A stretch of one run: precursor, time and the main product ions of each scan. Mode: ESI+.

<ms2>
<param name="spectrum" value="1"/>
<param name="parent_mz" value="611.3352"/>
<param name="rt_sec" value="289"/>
<mass_to_charge>180.1037 343.1634 344.1692 345.1823 346.1805 470.2632 471.2660 486.2563 608.8086 611.3314</mass_to_charge>
<h>13 23 17 48 12 41 25 20 28 100</h>
</ms2>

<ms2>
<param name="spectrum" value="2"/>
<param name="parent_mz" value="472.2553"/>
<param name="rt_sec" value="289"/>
<mass_to_charge>136.0769 288.1589 301.1675 303.1803 329.1580 345.1793 347.1709 348.1744 470.2391 472.2519</mass_to_charge>
<h>8 8 10 9 6 7 100 30 8 17</h>
</ms2>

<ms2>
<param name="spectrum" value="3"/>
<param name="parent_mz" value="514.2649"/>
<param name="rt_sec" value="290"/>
<mass_to_charge>120.0822 143.1182 159.0895 180.0993 196.1073 217.1268 249.1522 259.1422 261.1608 514.2631</mass_to_charge>
<h>15 12 12 22 14 15 13 11 12 100</h>
</ms2>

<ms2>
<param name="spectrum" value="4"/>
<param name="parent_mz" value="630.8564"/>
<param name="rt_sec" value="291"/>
<mass_to_charge>133.0874 155.0717 199.0936 217.1046 261.1274 295.1530 349.1935 393.2109 481.2580 608.3174</mass_to_charge>
<h>82 89 60 83 63 51 65 100 55 51</h>
</ms2>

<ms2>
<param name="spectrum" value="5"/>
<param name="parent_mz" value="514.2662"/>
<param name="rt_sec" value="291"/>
<mass_to_charge>129.1014 136.0764 137.0627 185.1187 196.1108 215.1337 229.1501 279.1202 391.1954 514.2738</mass_to_charge>
<h>35 27 20 20 37 23 25 20 24 100</h>
</ms2>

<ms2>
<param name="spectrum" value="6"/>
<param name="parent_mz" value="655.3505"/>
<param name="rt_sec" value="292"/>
<mass_to_charge>177.1074 213.0727 228.1375 229.1522 231.1655 473.2393 652.3463 653.2990 653.3567 655.3499</mass_to_charge>
<h>22 21 21 39 21 22 29 31 27 100</h>
</ms2>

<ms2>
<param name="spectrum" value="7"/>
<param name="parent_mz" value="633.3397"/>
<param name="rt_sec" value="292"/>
<mass_to_charge>133.0849 177.1105 343.1578 393.2077 437.2343 481.2657 630.3198 630.8320 631.3270 633.3372</mass_to_charge>
<h>13 6 8 6 10 8 15 21 6 100</h>
</ms2>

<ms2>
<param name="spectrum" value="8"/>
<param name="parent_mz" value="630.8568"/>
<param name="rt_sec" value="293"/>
<mass_to_charge>120.0793 133.0862 215.1362 217.0967 258.1618 261.1290 349.1798 437.2314 484.2414 485.2472</mass_to_charge>
<h>42 100 44 44 38 46 34 35 43 39</h>
</ms2>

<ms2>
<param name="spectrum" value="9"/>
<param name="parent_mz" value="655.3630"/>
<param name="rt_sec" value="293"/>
<mass_to_charge>120.0854 129.1010 133.0880 153.0836 199.1065 324.1360 349.1691 652.3367 652.8394 653.3383</mass_to_charge>
<h>35 32 59 36 30 31 30 100 54 33</h>
</ms2>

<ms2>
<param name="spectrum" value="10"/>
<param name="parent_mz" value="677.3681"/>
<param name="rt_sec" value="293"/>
<mass_to_charge>136.0772 144.0762 180.1026 229.1522 305.1464 481.2703 674.3577 674.8609 675.3585 677.3631</mass_to_charge>
<h>16 12 14 16 12 15 18 22 13 100</h>
</ms2>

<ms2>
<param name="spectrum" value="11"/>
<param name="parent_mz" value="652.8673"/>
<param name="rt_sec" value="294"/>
<mass_to_charge>129.1031 130.0683 133.0864 215.1375 261.1296 301.1191 327.1971 393.2095 437.2368 594.3209</mass_to_charge>
<h>35 39 100 57 48 61 35 52 47 39</h>
</ms2>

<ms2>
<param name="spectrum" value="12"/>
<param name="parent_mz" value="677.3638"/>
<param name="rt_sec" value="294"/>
<mass_to_charge>133.0854 155.0716 207.1148 261.1270 350.1360 351.1360 449.2018 674.3524 674.8492 677.3622</mass_to_charge>
<h>19 22 19 22 23 15 18 28 16 100</h>
</ms2>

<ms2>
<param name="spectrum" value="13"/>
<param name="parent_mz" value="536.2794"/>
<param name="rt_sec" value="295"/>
<mass_to_charge>123.0450 136.0773 164.0756 165.0546 182.0686 245.1242 414.1951 450.1133 524.9613 536.2786</mass_to_charge>
<h>14 14 16 19 18 18 18 18 14 100</h>
</ms2>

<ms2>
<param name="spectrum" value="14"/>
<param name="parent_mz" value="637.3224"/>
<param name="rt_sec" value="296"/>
<mass_to_charge>271.1434 343.1647 344.1726 345.1748 468.2479 469.2556 470.2616 512.2374 513.2418 637.3217</mass_to_charge>
<h>4 44 100 28 3 22 7 16 4 41</h>
</ms2>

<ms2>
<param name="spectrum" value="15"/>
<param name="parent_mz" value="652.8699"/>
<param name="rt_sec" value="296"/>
<mass_to_charge>129.0981 133.0864 177.1115 215.1422 289.1523 349.1857 393.2079 437.2370 481.2568 526.2852</mass_to_charge>
<h>69 88 100 97 70 91 71 91 75 74</h>
</ms2>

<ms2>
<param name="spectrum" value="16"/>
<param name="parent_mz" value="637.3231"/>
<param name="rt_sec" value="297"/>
<mass_to_charge>271.1455 343.1645 344.1734 345.1762 346.1806 469.2557 470.2620 512.2386 513.2405 637.3237</mass_to_charge>
<h>3 40 100 23 3 20 7 15 7 29</h>
</ms2>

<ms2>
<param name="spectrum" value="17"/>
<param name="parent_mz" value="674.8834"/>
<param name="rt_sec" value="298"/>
<mass_to_charge>133.0874 155.0714 186.0892 221.1140 261.1274 305.1509 331.1725 349.1765 437.2383 481.2612</mass_to_charge>
<h>95 69 73 49 70 79 59 80 66 100</h>
</ms2>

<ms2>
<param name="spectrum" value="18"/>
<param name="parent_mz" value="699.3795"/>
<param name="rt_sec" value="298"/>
<mass_to_charge>133.0842 137.0587 177.1131 217.1049 229.1514 263.1391 349.1790 437.2357 696.3779 699.3819</mass_to_charge>
<h>19 16 18 17 31 19 21 19 18 100</h>
</ms2>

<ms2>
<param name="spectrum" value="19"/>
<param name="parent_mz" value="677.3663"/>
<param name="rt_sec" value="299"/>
<mass_to_charge>111.0471 133.0853 177.1137 437.2371 481.2621 674.3547 674.8513 675.3593 675.8578 677.3644</mass_to_charge>
<h>7 14 7 7 8 17 10 11 7 100</h>
</ms2>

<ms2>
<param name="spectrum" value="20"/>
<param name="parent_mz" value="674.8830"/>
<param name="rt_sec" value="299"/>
<mass_to_charge>133.0864 139.0861 177.1130 287.1473 305.1547 393.2070 437.2407 481.2653 525.2900 569.3119</mass_to_charge>
<h>100 24 23 30 26 34 27 65 39 27</h>
</ms2>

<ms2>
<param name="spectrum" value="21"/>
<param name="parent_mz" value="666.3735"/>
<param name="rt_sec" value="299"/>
<mass_to_charge>129.1018 133.0858 261.1303 305.1601 343.1671 437.2331 466.2328 481.2632 525.2885 635.3053</mass_to_charge>
<h>41 54 38 38 45 100 56 37 52 38</h>
</ms2>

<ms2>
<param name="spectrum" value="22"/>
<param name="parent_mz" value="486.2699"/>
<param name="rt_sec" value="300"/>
<mass_to_charge>178.0962 180.1035 182.0915 196.1085 343.1755 345.1416 359.1983 361.1864 362.1898 486.2720</mass_to_charge>
<h>6 5 5 10 9 8 4 100 30 25</h>
</ms2>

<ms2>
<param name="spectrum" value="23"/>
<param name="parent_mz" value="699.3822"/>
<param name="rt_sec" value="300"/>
<mass_to_charge>133.0870 175.0965 177.1123 263.1403 437.2380 481.2607 696.3770 696.8681 697.3724 699.3798</mass_to_charge>
<h>10 8 7 5 6 6 12 14 9 100</h>
</ms2>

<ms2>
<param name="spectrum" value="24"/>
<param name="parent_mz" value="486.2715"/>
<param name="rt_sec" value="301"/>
<mass_to_charge>137.0598 301.1629 343.1743 345.1438 359.1993 360.1932 361.1866 362.1891 363.1941 486.2698</mass_to_charge>
<h>5 5 13 9 11 6 100 22 9 36</h>
</ms2>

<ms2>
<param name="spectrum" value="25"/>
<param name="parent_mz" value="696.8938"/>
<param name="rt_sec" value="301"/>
<mass_to_charge>133.0871 155.0722 177.1117 199.0969 305.1539 349.1810 393.2101 437.2326 481.2624 525.2877</mass_to_charge>
<h>100 68 65 45 44 63 38 48 46 51</h>
</ms2>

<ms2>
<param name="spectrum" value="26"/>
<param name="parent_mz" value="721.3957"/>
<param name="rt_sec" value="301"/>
<mass_to_charge>133.0867 134.0900 177.1146 183.1469 195.1183 263.1412 718.3860 718.8801 719.4044 721.3933</mass_to_charge>
<h>32 16 25 17 21 22 24 15 17 100</h>
</ms2>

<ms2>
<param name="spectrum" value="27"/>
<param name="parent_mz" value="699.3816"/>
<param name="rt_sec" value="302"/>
<mass_to_charge>133.0865 177.1087 261.1331 393.2025 393.2123 481.2556 696.3700 696.8672 697.3841 699.3778</mass_to_charge>
<h>11 7 8 7 7 9 16 15 14 100</h>
</ms2>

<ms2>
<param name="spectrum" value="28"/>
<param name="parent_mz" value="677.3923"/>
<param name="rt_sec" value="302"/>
<mass_to_charge>133.0845 136.0726 155.0707 166.0883 177.1119 221.1400 239.1479 243.1237 437.2390 674.3562</mass_to_charge>
<h>100 25 21 18 33 24 18 18 19 27</h>
</ms2>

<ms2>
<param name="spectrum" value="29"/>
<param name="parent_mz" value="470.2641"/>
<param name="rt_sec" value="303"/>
<mass_to_charge>120.0816 126.0940 166.0862 285.1596 343.1649 344.1741 345.1784 345.2230 346.1830 470.2654</mass_to_charge>
<h>10 13 25 12 10 16 100 12 18 32</h>
</ms2>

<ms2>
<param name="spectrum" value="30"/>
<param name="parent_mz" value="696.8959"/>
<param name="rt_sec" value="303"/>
<mass_to_charge>133.0856 135.0776 175.0966 177.1109 199.1002 229.1521 331.1744 375.1914 393.2065 437.2372</mass_to_charge>
<h>64 24 25 100 32 25 29 29 41 50</h>
</ms2>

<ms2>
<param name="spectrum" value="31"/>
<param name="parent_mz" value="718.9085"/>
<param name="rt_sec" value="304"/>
<mass_to_charge>133.0852 177.1139 180.1020 221.1357 349.1810 393.2028 437.2389 481.2620 525.2883 569.3146</mass_to_charge>
<h>100 38 35 35 52 33 53 54 34 35</h>
</ms2>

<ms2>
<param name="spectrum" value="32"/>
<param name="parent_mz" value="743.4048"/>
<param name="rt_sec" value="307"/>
<mass_to_charge>133.0856 177.1118 180.0967 349.1819 481.2563 613.3102 740.3955 740.8918 741.3938 743.4003</mass_to_charge>
<h>14 6 6 5 11 4 11 8 10 100</h>
</ms2>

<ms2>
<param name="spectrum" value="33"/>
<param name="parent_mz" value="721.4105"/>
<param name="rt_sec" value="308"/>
<mass_to_charge>133.0858 135.0784 155.0711 157.0856 177.1113 180.1021 419.1798 419.2252 718.2391 718.3783</mass_to_charge>
<h>100 15 18 16 25 23 15 17 17 21</h>
</ms2>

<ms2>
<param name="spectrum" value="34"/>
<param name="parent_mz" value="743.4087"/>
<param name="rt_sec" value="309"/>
<mass_to_charge>113.0590 133.0867 155.0696 177.1121 393.2098 481.2673 740.3942 740.8935 741.3254 743.4045</mass_to_charge>
<h>15 22 8 12 11 9 22 12 9 100</h>
</ms2>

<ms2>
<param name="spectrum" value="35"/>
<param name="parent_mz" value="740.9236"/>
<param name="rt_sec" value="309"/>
<mass_to_charge>133.0860 177.1096 199.0970 243.1222 283.1711 292.1251 303.1677 393.2095 423.2129 481.2534</mass_to_charge>
<h>100 58 36 43 42 45 34 34 34 36</h>
</ms2>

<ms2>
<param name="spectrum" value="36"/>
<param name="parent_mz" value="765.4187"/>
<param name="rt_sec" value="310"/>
<mass_to_charge>133.0870 155.0695 177.1116 343.1641 437.2337 481.2528 525.2819 762.4120 762.9054 765.4128</mass_to_charge>
<h>16 6 5 5 11 6 10 10 15 100</h>
</ms2>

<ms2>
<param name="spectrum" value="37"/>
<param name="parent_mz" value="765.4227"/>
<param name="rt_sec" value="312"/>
<mass_to_charge>133.0859 137.0596 155.0688 177.1140 201.1199 393.2029 569.3067 762.3995 762.9216 765.4155</mass_to_charge>
<h>49 19 19 13 14 14 15 18 17 100</h>
</ms2>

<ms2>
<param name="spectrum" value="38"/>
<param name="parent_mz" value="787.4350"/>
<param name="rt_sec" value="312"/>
<mass_to_charge>133.0862 177.1125 305.1616 437.2338 481.2594 525.2872 784.4236 784.9197 785.4171 787.4302</mass_to_charge>
<h>26 12 11 9 8 9 16 10 11 100</h>
</ms2>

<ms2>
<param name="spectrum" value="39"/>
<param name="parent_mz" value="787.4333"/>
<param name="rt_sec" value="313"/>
<mass_to_charge>133.0857 155.0691 177.1120 305.1530 393.2186 437.2403 481.2624 525.2883 784.9258 787.4299</mass_to_charge>
<h>15 10 14 10 11 12 10 9 15 100</h>
</ms2>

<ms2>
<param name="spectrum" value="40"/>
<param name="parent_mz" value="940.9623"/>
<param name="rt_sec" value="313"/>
<mass_to_charge>120.0803 147.0750 173.1275 201.1243 244.1284 245.1315 324.1177 341.1446 358.1679 429.2296</mass_to_charge>
<h>10 17 32 27 100 12 9 7 9 10</h>
</ms2>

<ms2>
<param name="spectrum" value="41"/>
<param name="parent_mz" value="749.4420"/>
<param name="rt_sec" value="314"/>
<mass_to_charge>120.0812 180.1013 217.1345 227.1770 229.1548 230.1586 342.2437 507.2693 565.3227 635.3679</mass_to_charge>
<h>13 22 11 13 100 14 11 10 10 10</h>
</ms2>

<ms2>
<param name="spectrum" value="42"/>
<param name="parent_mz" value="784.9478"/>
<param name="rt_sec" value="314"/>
<mass_to_charge>120.0826 133.0876 155.0717 177.1110 305.1555 349.1834 393.2071 415.2495 525.2947 605.2452</mass_to_charge>
<h>50 100 54 49 34 31 39 32 35 32</h>
</ms2>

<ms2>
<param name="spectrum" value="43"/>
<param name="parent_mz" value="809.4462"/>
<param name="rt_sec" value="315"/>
<mass_to_charge>133.0850 177.1129 349.1901 437.2316 481.2545 806.4365 806.9426 807.3364 807.4365 809.4409</mass_to_charge>
<h>22 19 17 15 14 13 13 11 16 100</h>
</ms2>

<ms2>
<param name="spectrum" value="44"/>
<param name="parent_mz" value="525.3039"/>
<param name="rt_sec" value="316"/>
<mass_to_charge>120.0815 133.0847 137.0569 180.1021 192.1022 193.1030 199.0929 239.1537 313.1520 327.0973</mass_to_charge>
<h>64 100 24 47 21 23 25 35 23 22</h>
</ms2>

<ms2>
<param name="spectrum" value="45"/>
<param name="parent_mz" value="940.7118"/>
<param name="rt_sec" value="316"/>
<mass_to_charge>155.0712 173.1279 174.1312 201.1249 229.1530 244.1285 245.1290 369.1623 398.2027 430.2364</mass_to_charge>
<h>34 27 15 25 16 100 20 17 15 16</h>
</ms2>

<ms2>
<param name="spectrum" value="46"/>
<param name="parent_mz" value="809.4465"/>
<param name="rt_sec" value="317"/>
<mass_to_charge>133.0856 155.0696 177.1126 180.1009 199.0981 430.3294 437.2331 525.2858 806.9373 809.4427</mass_to_charge>
<h>42 29 20 15 12 16 14 17 15 100</h>
</ms2>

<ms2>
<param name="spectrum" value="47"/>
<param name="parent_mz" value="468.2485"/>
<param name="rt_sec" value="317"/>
<mass_to_charge>120.0792 180.1020 194.1031 283.1135 325.1559 343.1643 345.1438 345.1871 347.1562 468.2523</mass_to_charge>
<h>41 100 41 26 30 50 26 35 45 40</h>
</ms2>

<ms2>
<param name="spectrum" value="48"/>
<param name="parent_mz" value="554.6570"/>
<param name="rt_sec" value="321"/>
<mass_to_charge>120.0806 130.0688 133.0846 136.0777 157.0911 180.1063 239.1548 243.1769 276.1818 458.3599</mass_to_charge>
<h>27 26 100 29 27 56 25 24 25 54</h>
</ms2>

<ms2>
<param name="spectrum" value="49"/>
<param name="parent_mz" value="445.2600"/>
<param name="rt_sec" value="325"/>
<mass_to_charge>126.0893 255.2127 273.2194 324.1518 326.1599 373.2094 412.3246 428.3175 430.3329 431.3396</mass_to_charge>
<h>6 17 14 6 6 6 5 14 100 12</h>
</ms2>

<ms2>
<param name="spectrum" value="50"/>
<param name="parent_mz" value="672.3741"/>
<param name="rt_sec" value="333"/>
<mass_to_charge>136.0757 180.1001 185.1305 229.1580 263.1375 296.1667 360.1502 377.1772 500.2365 670.3536</mass_to_charge>
<h>32 27 33 25 100 22 26 33 21 23</h>
</ms2>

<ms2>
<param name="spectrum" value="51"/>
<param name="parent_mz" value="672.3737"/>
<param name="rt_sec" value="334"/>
<mass_to_charge>180.1001 183.1534 185.1281 229.1530 261.1228 263.1362 355.1194 358.1762 486.2279 670.3490</mass_to_charge>
<h>50 22 35 29 29 100 32 30 29 21</h>
</ms2>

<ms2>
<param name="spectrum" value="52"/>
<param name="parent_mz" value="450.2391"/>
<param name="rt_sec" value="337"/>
<mass_to_charge>128.0722 161.1344 251.1167 255.2104 325.1555 326.1578 430.3320 431.3353 432.3350 450.2392</mass_to_charge>
<h>15 9 8 7 100 18 92 40 7 7</h>
</ms2>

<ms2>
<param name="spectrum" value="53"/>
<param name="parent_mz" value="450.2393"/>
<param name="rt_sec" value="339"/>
<mass_to_charge>128.0724 156.0758 273.2215 293.1321 325.1552 326.1569 430.3305 431.3346 432.3422 450.2403</mass_to_charge>
<h>9 7 8 8 76 24 100 32 8 8</h>
</ms2>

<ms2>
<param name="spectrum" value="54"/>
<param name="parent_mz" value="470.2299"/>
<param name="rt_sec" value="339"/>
<mass_to_charge>159.1172 168.1024 180.1018 184.1202 187.1482 231.1122 287.1488 345.1450 346.1526 468.3144</mass_to_charge>
<h>8 10 16 7 8 8 10 100 23 11</h>
</ms2>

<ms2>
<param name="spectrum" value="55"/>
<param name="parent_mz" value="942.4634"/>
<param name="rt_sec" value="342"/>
<mass_to_charge>159.0921 242.1505 243.1343 284.1394 412.1988 526.2594 543.2953 544.2994 807.3978 808.4005</mass_to_charge>
<h>63 55 52 57 99 42 80 46 100 69</h>
</ms2>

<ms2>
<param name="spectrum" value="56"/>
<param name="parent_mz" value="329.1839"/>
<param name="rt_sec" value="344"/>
<mass_to_charge>112.0515 122.0227 122.1062 148.0720 155.8060 164.0705 213.1243 252.0790 327.2251 329.1842</mass_to_charge>
<h>12 10 11 17 11 10 11 11 14 100</h>
</ms2>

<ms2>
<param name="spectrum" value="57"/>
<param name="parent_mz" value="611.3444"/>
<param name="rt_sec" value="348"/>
<mass_to_charge>180.1012 181.1042 287.1398 303.1675 304.1711 317.1506 319.1648 361.1708 468.2438 486.2608</mass_to_charge>
<h>79 43 36 100 32 21 56 22 34 31</h>
</ms2>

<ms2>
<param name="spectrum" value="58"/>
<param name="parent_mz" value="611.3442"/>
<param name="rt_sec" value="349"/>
<mass_to_charge>168.1020 180.1019 287.1420 301.1534 303.1704 317.1487 319.1662 320.1707 468.2486 486.2591</mass_to_charge>
<h>22 100 20 19 71 27 33 29 20 19</h>
</ms2>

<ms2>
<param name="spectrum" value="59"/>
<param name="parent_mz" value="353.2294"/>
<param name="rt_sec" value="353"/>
<mass_to_charge>122.0977 124.1002 197.0250 241.1208 248.0906 302.9756 305.1905 312.2032 335.1516 353.2307</mass_to_charge>
<h>18 14 18 15 15 17 14 14 24 100</h>
</ms2>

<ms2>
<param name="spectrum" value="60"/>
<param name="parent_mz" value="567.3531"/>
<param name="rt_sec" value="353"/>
<mass_to_charge>285.1614 300.1808 315.1721 422.2434 424.2592 425.2649 441.2669 549.3424 550.3463 565.3737</mass_to_charge>
<h>22 47 38 27 100 38 31 53 23 22</h>
</ms2>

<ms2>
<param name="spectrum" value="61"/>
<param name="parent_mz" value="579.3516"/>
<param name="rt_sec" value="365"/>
<mass_to_charge>180.1007 329.1828 422.2433 423.2463 424.2573 436.1707 455.2743 547.3282 549.3462 579.3442</mass_to_charge>
<h>16 55 100 56 27 18 29 35 18 19</h>
</ms2>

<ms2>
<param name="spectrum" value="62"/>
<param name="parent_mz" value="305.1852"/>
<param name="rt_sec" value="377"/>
<mass_to_charge>107.0763 120.0796 121.1013 136.0779 145.0898 162.0902 166.0907 180.1028 181.1034 229.0192</mass_to_charge>
<h>12 20 15 14 12 18 18 100 20 13</h>
</ms2>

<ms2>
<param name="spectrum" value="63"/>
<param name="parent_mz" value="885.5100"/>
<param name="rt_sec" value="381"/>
<mass_to_charge>126.0897 181.1047 343.1635 468.2486 469.2495 595.3433 760.4235 761.4300 883.4908 885.5068</mass_to_charge>
<h>15 20 21 38 15 14 16 18 17 100</h>
</ms2>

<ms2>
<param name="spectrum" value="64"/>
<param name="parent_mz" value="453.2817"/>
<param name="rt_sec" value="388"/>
<mass_to_charge>126.0925 135.1204 160.0421 180.1039 181.1107 226.0750 325.2561 351.2574 393.2624 453.2838</mass_to_charge>
<h>10 8 13 11 10 8 9 10 19 100</h>
</ms2>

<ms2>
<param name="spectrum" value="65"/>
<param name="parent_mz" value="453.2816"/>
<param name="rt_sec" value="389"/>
<mass_to_charge>126.0905 152.0796 160.0407 180.0997 295.1479 351.2505 375.2532 393.2567 451.2697 453.2809</mass_to_charge>
<h>8 8 10 12 11 13 12 13 7 100</h>
</ms2>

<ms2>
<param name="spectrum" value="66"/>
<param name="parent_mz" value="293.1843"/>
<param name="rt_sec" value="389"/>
<mass_to_charge>115.9616 136.0783 168.1035 193.0801 220.0677 221.0313 221.0689 248.0612 249.0649 250.1262</mass_to_charge>
<h>15 15 28 22 22 16 92 22 100 15</h>
</ms2>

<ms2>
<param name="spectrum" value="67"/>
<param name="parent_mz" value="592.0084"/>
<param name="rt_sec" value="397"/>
<mass_to_charge>129.1052 137.0627 166.0883 180.1004 299.1721 345.1834 362.2077 465.2129 470.2627 471.2562</mass_to_charge>
<h>21 21 35 32 26 40 20 24 100 28</h>
</ms2>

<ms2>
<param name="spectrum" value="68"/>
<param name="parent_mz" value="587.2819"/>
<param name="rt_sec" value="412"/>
<mass_to_charge>155.0694 180.1039 255.1561 269.1067 293.1873 294.1068 299.1380 300.1370 556.4396 587.2831</mass_to_charge>
<h>23 29 17 17 18 18 100 28 17 72</h>
</ms2>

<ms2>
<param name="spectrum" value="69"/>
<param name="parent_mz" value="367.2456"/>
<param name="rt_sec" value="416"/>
<mass_to_charge>91.0534 131.0753 132.0139 133.1062 143.0837 161.0627 223.0368 237.0985 276.1692 367.2461</mass_to_charge>
<h>15 11 16 10 17 10 11 10 10 100</h>
</ms2>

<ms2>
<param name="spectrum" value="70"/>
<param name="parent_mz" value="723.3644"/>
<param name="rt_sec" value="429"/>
<mass_to_charge>180.1046 251.1240 267.0899 285.1000 303.1104 303.1509 321.1237 495.2243 497.3259 498.3221</mass_to_charge>
<h>23 40 100 72 75 22 24 79 53 21</h>
</ms2>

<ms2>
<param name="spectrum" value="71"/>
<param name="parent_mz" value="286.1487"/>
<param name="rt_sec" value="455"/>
<mass_to_charge>115.0566 135.0459 143.0509 151.1004 159.0453 171.0457 173.0610 201.0575 202.0594 286.1460</mass_to_charge>
<h>31 44 34 4 9 32 12 100 17 16</h>
</ms2>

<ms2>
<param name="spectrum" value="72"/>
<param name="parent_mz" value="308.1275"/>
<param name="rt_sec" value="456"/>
<mass_to_charge>117.0790 123.1169 151.0765 151.1207 157.0670 179.1114 202.1642 223.1145 260.0893 308.1250</mass_to_charge>
<h>14 13 21 13 13 14 13 13 13 100</h>
</ms2>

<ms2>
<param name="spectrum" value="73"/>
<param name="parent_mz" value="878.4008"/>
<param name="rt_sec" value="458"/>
<mass_to_charge>308.1304 308.7021 309.1307 310.1337 326.1378 327.1406 456.6933 457.1929 593.2647 594.2669</mass_to_charge>
<h>100 3 36 4 17 3 4 2 4 2</h>
</ms2>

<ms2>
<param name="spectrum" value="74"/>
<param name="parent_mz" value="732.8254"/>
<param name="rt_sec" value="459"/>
<mass_to_charge>286.1437 305.1176 314.1233 447.6863 448.1887 448.6906 456.6927 457.1940 457.6946 590.2543</mass_to_charge>
<h>12 26 18 77 45 12 100 62 23 13</h>
</ms2>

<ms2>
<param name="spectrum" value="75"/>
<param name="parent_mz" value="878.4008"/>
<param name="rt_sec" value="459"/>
<mass_to_charge>308.1302 308.7021 309.1307 310.1334 326.1379 327.1411 447.6871 456.6928 457.1937 593.2646</mass_to_charge>
<h>100 3 31 4 15 3 1 3 2 3</h>
</ms2>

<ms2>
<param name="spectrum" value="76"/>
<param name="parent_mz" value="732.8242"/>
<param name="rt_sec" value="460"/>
<mass_to_charge>286.1446 305.1183 314.1230 447.6862 448.1881 448.6894 456.6928 457.1944 457.6924 590.2523</mass_to_charge>
<h>20 25 29 100 67 18 97 66 26 14</h>
</ms2>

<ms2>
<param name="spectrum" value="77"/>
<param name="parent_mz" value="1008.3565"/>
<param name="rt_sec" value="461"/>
<mass_to_charge>344.0974 362.1088 380.1153 438.0834 439.0894 456.0937 629.2354 630.2421 723.2230 724.2253</mass_to_charge>
<h>26 58 22 53 24 83 34 25 100 50</h>
</ms2>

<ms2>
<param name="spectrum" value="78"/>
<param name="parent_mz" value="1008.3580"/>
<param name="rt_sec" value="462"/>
<mass_to_charge>308.1266 344.0971 362.1108 438.0848 439.0890 456.0972 457.0957 629.2340 723.2228 724.2299</mass_to_charge>
<h>20 28 60 54 18 79 16 19 100 45</h>
</ms2>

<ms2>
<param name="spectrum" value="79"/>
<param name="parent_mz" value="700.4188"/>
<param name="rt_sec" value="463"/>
<mass_to_charge>201.0549 286.1443 287.1474 308.1267 309.1296 310.1371 413.2669 414.2734 415.2827 416.2840</mass_to_charge>
<h>10 43 11 100 18 5 17 5 18 7</h>
</ms2>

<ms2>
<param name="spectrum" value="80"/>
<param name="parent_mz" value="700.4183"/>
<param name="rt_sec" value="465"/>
<mass_to_charge>201.0559 286.1433 287.1477 308.1271 309.1292 326.1327 413.2666 414.2807 415.2808 416.2883</mass_to_charge>
<h>5 22 6 100 22 5 25 4 34 10</h>
</ms2>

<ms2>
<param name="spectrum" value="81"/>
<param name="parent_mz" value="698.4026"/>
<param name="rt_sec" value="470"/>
<mass_to_charge>286.1447 308.1257 309.1278 411.2483 413.2667 414.2702 415.2784 416.2841 431.2799 432.2862</mass_to_charge>
<h>11 57 15 5 100 29 10 2 4 2</h>
</ms2>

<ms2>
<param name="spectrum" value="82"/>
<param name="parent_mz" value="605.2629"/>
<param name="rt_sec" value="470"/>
<mass_to_charge>308.1276 320.1262 321.1291 355.2632 357.2820 392.2474 393.2421 401.2533 401.7580 410.2609</mass_to_charge>
<h>100 62 23 23 22 26 22 53 27 28</h>
</ms2>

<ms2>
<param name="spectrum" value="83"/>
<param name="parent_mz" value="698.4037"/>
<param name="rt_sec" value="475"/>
<mass_to_charge>286.1453 308.1268 309.1299 409.1786 410.1797 413.2678 414.2701 415.2740 431.2759 432.2823</mass_to_charge>
<h>4 36 8 3 4 100 25 7 4 3</h>
</ms2>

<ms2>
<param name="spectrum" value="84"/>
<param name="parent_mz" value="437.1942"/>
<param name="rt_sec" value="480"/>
<mass_to_charge>145.1050 155.0765 161.1300 255.2134 271.2031 303.1193 333.2362 383.3310 435.2747 437.1937</mass_to_charge>
<h>8 7 10 8 7 8 10 7 22 100</h>
</ms2>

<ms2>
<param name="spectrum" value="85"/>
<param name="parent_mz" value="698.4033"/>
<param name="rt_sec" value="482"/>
<mass_to_charge>201.0547 286.1442 287.1492 307.2259 308.1266 309.1302 411.2512 412.2541 413.2666 414.2687</mass_to_charge>
<h>18 100 19 9 24 5 41 16 82 23</h>
</ms2>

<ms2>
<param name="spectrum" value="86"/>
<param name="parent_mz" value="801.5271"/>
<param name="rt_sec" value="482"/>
<mass_to_charge>265.1783 355.2624 391.2824 409.1770 411.2515 412.2529 413.2668 414.2710 437.1959 516.1578</mass_to_charge>
<h>7 7 7 8 71 21 100 28 15 7</h>
</ms2>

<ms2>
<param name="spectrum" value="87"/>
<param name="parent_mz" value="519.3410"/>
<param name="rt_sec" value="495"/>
<mass_to_charge>141.0661 142.0659 184.0742 201.1557 299.1465 347.1744 417.3097 429.2425 517.3824 519.3419</mass_to_charge>
<h>100 18 11 12 12 12 19 12 48 96</h>
</ms2>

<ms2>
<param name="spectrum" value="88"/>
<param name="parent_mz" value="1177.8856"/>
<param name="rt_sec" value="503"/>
<mass_to_charge>339.2683 357.2808 358.2830 359.2854 375.2900 376.2932 393.3005 767.5823 785.5936 786.5983</mass_to_charge>
<h>6 100 22 3 15 4 2 2 8 4</h>
</ms2>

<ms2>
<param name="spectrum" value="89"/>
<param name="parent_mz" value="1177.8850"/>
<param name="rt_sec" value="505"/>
<mass_to_charge>339.2689 357.2796 358.2825 359.2859 375.2895 376.2924 393.2994 767.5809 785.5927 786.5950</mass_to_charge>
<h>7 100 26 3 18 4 2 2 9 5</h>
</ms2>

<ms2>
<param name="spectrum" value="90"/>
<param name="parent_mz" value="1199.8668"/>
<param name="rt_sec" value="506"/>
<mass_to_charge>413.2659 414.2719 415.2827 416.2866 417.2900 433.2948 434.2956 807.5751 808.5760 809.5762</mass_to_charge>
<h>11 3 100 29 5 12 7 14 8 3</h>
</ms2>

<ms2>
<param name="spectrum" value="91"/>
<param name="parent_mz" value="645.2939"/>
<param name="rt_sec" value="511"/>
<mass_to_charge>334.1411 335.1435 335.2187 336.1554 336.2244 337.1552 337.2313 352.1502 353.1537</mass_to_charge>
<h>100 22 5 12 2 1 4 8 1</h>
</ms2>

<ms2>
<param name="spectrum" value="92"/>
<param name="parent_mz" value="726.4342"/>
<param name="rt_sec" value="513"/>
<mass_to_charge>227.0668 312.1585 334.1403 335.1453 336.1557 339.2517 352.1542 413.2668 414.2681 415.2813</mass_to_charge>
<h>11 22 100 17 6 7 6 40 12 18</h>
</ms2>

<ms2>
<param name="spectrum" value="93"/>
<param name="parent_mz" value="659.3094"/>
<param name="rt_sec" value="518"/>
<mass_to_charge>187.0963 326.1746 334.1405 335.1449 335.2214 337.2348 348.1566 349.1602 349.1977 350.1976</mass_to_charge>
<h>9 7 39 11 5 14 100 31 23 7</h>
</ms2>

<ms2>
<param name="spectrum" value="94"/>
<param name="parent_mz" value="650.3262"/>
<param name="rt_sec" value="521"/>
<mass_to_charge>259.0944 326.1771 334.1391 335.1426 335.2188 336.1549 337.2354 338.1723 339.1745 339.2473</mass_to_charge>
<h>6 6 15 6 4 10 12 100 18 7</h>
</ms2>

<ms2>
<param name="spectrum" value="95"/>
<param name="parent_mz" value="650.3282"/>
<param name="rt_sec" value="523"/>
<mass_to_charge>326.1715 334.1414 335.1476 336.1584 337.2352 338.1730 339.1747 339.2513 340.2563 341.2068</mass_to_charge>
<h>9 19 10 7 27 100 24 41 11 7</h>
</ms2>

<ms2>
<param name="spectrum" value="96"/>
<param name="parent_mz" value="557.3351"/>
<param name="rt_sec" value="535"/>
<mass_to_charge>201.0586 251.0692 334.1427 335.1461 338.1700 345.1125 373.1057 458.1981 472.1737 486.1978</mass_to_charge>
<h>19 16 100 15 23 15 17 16 17 33</h>
</ms2>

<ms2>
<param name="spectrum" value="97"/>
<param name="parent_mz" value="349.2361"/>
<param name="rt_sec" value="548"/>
<mass_to_charge>149.1096 149.9887 151.9768 165.0374 165.0909 213.1158 229.1308 293.1794 311.1912 349.2341</mass_to_charge>
<h>22 14 15 16 34 14 13 14 21 100</h>
</ms2>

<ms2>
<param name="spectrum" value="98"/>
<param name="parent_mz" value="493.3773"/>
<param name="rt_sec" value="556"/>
<mass_to_charge>104.1083 125.0017 184.0741 185.0770 258.1081 258.1828 259.1858 276.1941 313.2763 478.3267</mass_to_charge>
<h>17 6 79 4 4 100 21 13 9 6</h>
</ms2>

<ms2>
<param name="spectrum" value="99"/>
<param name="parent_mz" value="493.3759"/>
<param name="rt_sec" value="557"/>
<mass_to_charge>104.1074 124.9996 165.0921 184.0736 185.0755 258.1830 259.1833 276.1916 313.2732 478.3240</mass_to_charge>
<h>20 6 8 100 4 80 15 6 8 5</h>
</ms2>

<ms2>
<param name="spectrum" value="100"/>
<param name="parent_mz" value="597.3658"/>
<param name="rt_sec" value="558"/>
<mass_to_charge>171.1131 201.1125 202.1169 258.1825 259.1847 276.1924 359.2248 362.1730 363.1741 364.1795</mass_to_charge>
<h>1 6 2 19 6 3 1 100 24 5</h>
</ms2>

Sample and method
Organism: Homo sapiens
MS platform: maXis
Study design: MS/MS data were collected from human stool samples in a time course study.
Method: maXis instrument, MS/MS
Material: stool
Study: Human Stool Study from Human Stool
